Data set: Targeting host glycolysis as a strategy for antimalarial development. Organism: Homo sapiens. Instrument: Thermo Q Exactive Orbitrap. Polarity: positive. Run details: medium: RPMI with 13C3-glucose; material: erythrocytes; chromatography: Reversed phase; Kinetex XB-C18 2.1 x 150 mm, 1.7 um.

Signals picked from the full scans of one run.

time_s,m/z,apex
107,133.966,1.1e5
108,311.090,1.8e5
108,185.920,1.1e5
108,162.022,8.9e4
109,721.288,2.0e5
109,251.201,1.2e5
110,76.023,1.1e5
110,196.178,1.3e5
110,234.986,1.3e5
110,235.169,1.1e5
110,78.934,1.1e5
110,165.091,5.4e4
111,332.562,1.9e5
111,222.113,1.4e5
111,133.927,1.4e5
111,208.981,1.1e5
112,230.983,2.7e5
112,205.097,2.1e5
112,220.954,2.0e5
112,226.947,1.6e5
112,841.335,1.3e5
112,239.975,6.5e4
112,156.102,6.5e4
112,174.992,2.9e5
112,207.967,2.2e5
112,151.938,2.0e5
113,148.933,2.2e5
113,251.070,1.6e5
113,79.001,1.5e5
113,349.054,1.1e5
113,150.930,6.2e4
113,797.053,1.7e5
113,202.988,1.2e5
113,135.927,1.1e5
113,145.955,9.3e4
113,78.014,9.2e4
113,140.082,9.2e4
114,189.959,2.1e5
115,160.097,8.3e4
115,122.060,2.4e5
115,89.508,2.1e5
117,72.938,8.7e4
117,109.001,8.2e4
117,314.085,9.0e4
117,179.017,7.9e4
118,79.502,1.1e5
118,261.110,7.8e4
119,213.915,1.2e5
119,258.960,1.0e5
119,79.055,9.6e4
119,168.940,1.6e5
119,664.116,1.1e5
119,103.000,9.2e4
119,168.077,8.2e4
120,143.034,8.8e4
120,215.126,7.5e4
120,192.160,6.3e4
121,134.956,9.0e4
121,130.123,7.8e4
121,164.079,7.2e4
122,236.975,1.8e5
122,118.006,1.6e5
122,169.097,8.7e4
122,193.930,8.2e4
122,155.070,7.3e4
122,108.001,1.4e5
122,117.006,1.3e5
122,91.505,1.2e5
123,147.076,9.5e4
124,119.090,9.7e4
124,158.081,8.4e4
124,73.029,7.8e4
124,232.980,7.7e4
124,122.060,2.4e5
124,144.081,9.1e4
124,81.046,8.5e4
124,156.102,8.2e4
124,146.044,7.1e4
125,173.081,7.7e4
125,181.086,7.4e4
125,154.086,7.2e4
125,114.966,6.5e4
126,155.974,1.1e5
126,197.945,9.9e4
126,171.101,9.0e4
126,217.957,8.7e4
126,136.953,8.2e4
126,101.051,8.1e4
126,421.317,7.4e4
126,120.056,7.3e4
126,195.968,6.7e4
127,152.032,9.5e4
127,293.855,9.0e4
127,246.977,8.7e4
127,108.914,8.3e4
127,79.041,1.7e5
127,186.131,8.8e4
128,90.508,2.5e5
128,111.985,8.7e4
128,79.000,8.4e4
129,122.060,1.9e5
129,261.110,1.2e5
129,248.148,9.6e4
129,236.939,7.8e4
129,143.927,8.0e4
130,91.505,9.8e4
130,181.086,9.1e4
130,275.889,8.5e4
130,213.146,7.8e4
131,142.967,9.8e4
131,217.195,9.2e4
131,299.062,9.1e4
131,181.159,7.6e4
131,169.159,7.1e4
131,172.977,3.1e5
131,373.098,1.8e5
131,303.884,1.7e5
131,98.962,1.7e5
131,227.983,1.1e5
131,91.028,9.8e4
131,131.107,9.4e4
131,227.201,8.8e4
131,221.085,8.2e4
131,192.138,8.1e4
131,155.070,7.9e4
132,297.083,2.9e5
132,239.237,2.7e5
132,231.211,2.6e5
132,207.159,2.2e5
132,301.141,2.2e5
132,247.206,2.2e5
132,550.217,1.8e5
132,187.148,1.6e5
132,249.221,1.6e5
132,446.120,1.4e5
132,533.191,1.3e5
132,462.146,1.3e5
132,324.217,1.1e5
132,224.063,1.1e5
132,67.055,1.0e5
132,161.133,1.0e5
132,447.118,9.3e4
132,228.168,9.1e4
132,129.053,9.0e4
132,191.143,8.8e4
132,172.133,8.8e4
132,211.206,8.5e4
132,129.055,8.4e4
132,186.149,8.4e4
132,161.012,7.8e4
133,372.101,2.8e5
133,108.081,2.2e5
133,201.009,1.6e5
133,205.159,1.3e5
133,369.122,1.2e5
133,165.128,1.0e5
133,191.180,1.0e5
133,259.206,9.9e4
133,234.019,9.0e4
133,134.105,8.7e4
133,219.175,8.5e4
133,158.081,7.2e4
133,134.956,6.7e4
133,128.115,1.4e5
133,105.070,1.2e5
133,191.104,8.6e4
134,173.078,1.5e5
134,161.060,8.4e4
134,100.113,8.3e4
134,233.113,8.3e4
135,122.060,2.4e5
135,118.066,6.3e4
135,185.092,6.5e4
136,118.943,1.8e5
136,118.968,1.6e5
136,72.938,1.0e5
136,275.889,8.4e4
137,90.948,2.1e5
137,145.955,1.5e5
137,136.953,1.0e5
137,119.090,9.2e4
137,108.959,8.8e4
137,140.082,7.9e4
137,163.060,7.7e4
137,109.077,7.4e4
138,124.087,9.8e4
138,167.056,7.2e4
138,164.079,6.9e4
138,145.069,6.7e4
138,108.045,6.3e4
138,163.965,1.9e5
138,217.003,8.5e4
139,139.963,8.0e4
139,223.989,6.5e4
140,112.018,2.4e5
140,91.505,8.4e4
141,101.051,9.1e4
141,161.060,8.7e4
141,326.057,7.5e4
142,99.092,6.9e4
142,308.081,2.1e5
142,112.956,7.4e4
142,115.039,6.1e4
143,112.967,1.0e5
144,184.961,1.1e5
144,114.968,6.3e4
144,129.979,5.4e4
144,193.144,8.3e4
144,146.982,7.8e4
144,118.066,7.6e4
144,168.077,7.1e4
144,137.071,5.9e4
145,140.996,1.8e5
145,159.962,1.3e5
145,258.887,1.3e5
145,140.962,1.2e5
145,246.977,1.2e5
145,101.051,9.2e4
145,355.855,8.7e4
145,114.957,8.7e4
145,103.055,8.6e4
145,179.972,8.6e4
145,129.954,8.3e4
145,159.065,7.1e4
145,142.991,6.8e4
145,251.164,6.4e4
145,161.133,5.8e4
146,125.964,8.7e4
146,100.012,8.3e4
146,146.044,7.6e4
146,128.971,1.1e5
146,139.963,9.3e4
146,114.965,8.3e4
147,122.060,2.1e5
148,120.528,1.4e5
148,227.983,1.3e5
148,158.986,1.0e5
148,219.973,1.0e5
148,131.113,8.1e4
148,160.097,6.7e4
148,115.059,6.5e4
148,128.082,6.4e4
149,116.006,7.8e4
149,154.086,6.2e4
149,127.123,5.5e4
150,202.988,1.2e5
150,266.233,1.1e5
150,187.960,6.6e4
150,111.092,6.4e4
151,101.509,7.7e4
152,117.935,1.4e5
152,233.922,9.3e4
152,144.982,8.0e4
152,146.118,7.2e4
152,87.081,6.3e4
153,193.930,3.1e5
153,215.912,2.5e5
153,159.965,1.6e5
153,129.954,8.3e4
153,223.989,8.0e4
153,163.060,7.4e4
153,158.972,6.8e4
153,241.216,6.2e4
153,228.944,6.2e4
154,111.969,1.8e5
154,187.917,1.3e5
154,195.931,1.1e5
154,185.901,8.2e4
154,191.180,7.6e4
154,217.957,7.4e4
154,203.912,6.6e4
154,161.012,6.0e4
155,122.060,2.0e5
155,234.957,1.2e5
155,236.939,1.0e5
155,98.014,9.8e4
155,120.024,7.3e4
155,159.065,6.4e4
155,185.984,6.4e4
155,153.139,6.3e4
155,195.994,6.1e4
155,301.141,2.2e5
155,145.069,6.1e4
156,141.984,2.3e5
156,324.217,1.2e5
156,238.953,8.1e4
156,259.206,6.4e4
156,67.055,6.0e4
157,111.985,9.8e4
157,249.221,9.2e4
157,215.937,7.8e4
157,129.952,7.0e4
157,167.056,7.0e4
157,131.123,6.9e4
157,275.915,6.1e4
157,196.178,1.6e5
157,231.211,1.5e5
157,536.166,1.0e5
157,447.117,1.0e5
157,129.055,8.5e4
157,131.107,8.1e4
157,137.071,6.0e4
158,154.942,2.5e5
158,462.146,1.2e5
158,131.049,9.2e4
158,192.138,7.1e4
158,241.216,6.7e4
161,127.123,5.9e4
161,168.066,6.6e4
162,129.055,7.0e4
163,143.118,6.0e4
164,111.092,5.5e4
164,209.190,6.3e4
165,105.037,1.2e5
165,459.172,1.1e5
165,476.199,9.9e4
165,129.055,8.2e4
165,251.164,6.8e4
165,329.005,6.1e4
165,159.065,6.0e4
165,147.117,5.7e4
165,230.896,5.2e4
165,550.217,5.0e4
166,122.097,5.1e4
167,150.930,5.7e4
167,67.055,4.7e4
168,324.217,5.9e4
168,377.263,6.4e4
168,248.148,5.7e4
170,104.043,7.1e4
170,79.013,8.5e4
171,142.967,5.9e4
171,247.191,4.6e4
174,178.058,4.5e4
175,329.005,5.3e4
176,74.063,7.4e4
176,71.086,5.0e4
